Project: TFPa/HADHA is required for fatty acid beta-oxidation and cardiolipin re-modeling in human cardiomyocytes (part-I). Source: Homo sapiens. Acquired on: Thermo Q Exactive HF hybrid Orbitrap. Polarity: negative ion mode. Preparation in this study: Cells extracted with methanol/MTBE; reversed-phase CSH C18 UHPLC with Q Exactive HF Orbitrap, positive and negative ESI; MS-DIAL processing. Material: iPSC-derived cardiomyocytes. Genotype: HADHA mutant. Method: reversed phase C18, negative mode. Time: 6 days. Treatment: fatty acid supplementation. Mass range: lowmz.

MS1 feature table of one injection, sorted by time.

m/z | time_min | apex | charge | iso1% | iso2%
171.0666 | 3.33 | 1.9e5 | - | - | -
142.0400 | 3.33 | 1.9e5 | - | - | -
105.0432 | 3.33 | 1.8e5 | - | - | -
262.9762 | 3.33 | 1.7e5 | - | - | -
298.1300 | 3.33 | 1.6e5 | - | - | -
104.9340 | 3.33 | 1.5e5 | - | - | -
235.8513 | 3.33 | 1.4e5 | - | - | -
198.8966 | 3.33 | 1.4e5 | - | - | -
411.1942 | 3.33 | 1.4e5 | - | - | -
901.3677 | 3.33 | 1.3e5 | - | - | -
123.0188 | 3.33 | 1.2e5 | - | - | -
297.2435 | 3.33 | 1.2e5 | - | - | -
419.3200 | 3.34 | 1.1e6 | 1 | 28 | -
358.1513 | 3.34 | 6.5e5 | 1 | 22 | -
987.4022 | 3.34 | 3.2e5 | 1 | 64 | -
119.0239 | 3.34 | 2.6e5 | - | - | -
276.8745 | 3.34 | 2.1e5 | - | - | -
418.3259 | 3.34 | 2.0e5 | - | - | -
672.4160 | 3.34 | 1.9e5 | - | - | -
236.0948 | 3.34 | 1.9e5 | - | - | -
258.2519 | 3.34 | 1.7e5 | - | - | -
414.1689 | 3.34 | 1.6e5 | - | - | -
136.0505 | 3.34 | 1.5e5 | - | - | -
194.9053 | 3.34 | 1.5e5 | - | - | -
337.2363 | 3.34 | 1.4e5 | - | - | -
705.5537 | 3.34 | 1.4e5 | - | - | -
128.0341 | 3.34 | 1.3e5 | - | - | -
363.2577 | 3.34 | 1.2e5 | - | - | -
125.0344 | 3.34 | 1.2e5 | - | - | -
404.3101 | 3.34 | 1.1e5 | - | - | -
202.9868 | 3.35 | 2.6e5 | - | - | -
139.0059 | 3.35 | 2.1e5 | - | - | -
270.2519 | 3.35 | 1.1e5 | - | - | -
1044.3408 | 3.36 | 4.1e5 | - | - | -
145.0508 | 3.36 | 1.8e5 | - | - | -
648.3715 | 3.36 | 1.3e5 | - | - | -
212.0590 | 3.37 | 3.7e5 | - | - | -
815.4888 | 3.37 | 1.4e5 | 1 | 57 | -
211.2277 | 3.38 | 1.6e5 | - | - | -
212.0159 | 3.40 | 7.0e5 | - | - | -
